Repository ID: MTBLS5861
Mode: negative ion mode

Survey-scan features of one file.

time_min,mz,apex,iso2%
12.51,714.583,1.2e4,-
12.51,868.612,1.0e4,-
12.54,873.644,7.1e4,-
12.54,844.660,6.5e4,-
12.54,828.690,4.3e4,-
12.54,419.258,2.8e4,-
12.54,702.687,2.6e4,-
12.54,315.042,2.0e4,-
12.54,944.538,1.8e4,-
12.54,343.996,1.6e4,-
12.54,384.358,1.4e4,-
12.54,834.534,1.2e4,-
12.54,369.338,1.1e4,-
12.54,788.552,1.1e4,-
12.57,783.601,7.5e4,-
12.57,843.625,5.8e4,-
12.57,844.694,4.9e4,-
12.57,844.732,4.6e4,-
12.57,680.569,3.3e4,26
12.57,309.281,3.2e4,-
12.57,802.474,2.4e4,-
12.57,339.328,2.0e4,-
12.57,844.798,1.7e4,-
12.57,844.831,1.3e4,-
12.59,844.763,2.6e4,-
12.59,899.659,1.3e4,-
12.59,784.552,1.3e4,-
12.62,702.591,1.2e5,-
12.62,920.844,8.3e4,-
12.62,702.623,7.7e4,-
12.62,702.657,6.4e4,-
12.62,702.716,4.5e4,-
12.62,836.665,3.9e4,29
12.62,920.885,2.6e4,59
12.62,702.748,2.3e4,-
12.62,805.598,1.9e4,-
12.62,920.921,1.7e4,-
12.62,702.779,1.7e4,-
12.62,946.665,1.6e4,-
12.62,920.956,1.5e4,-
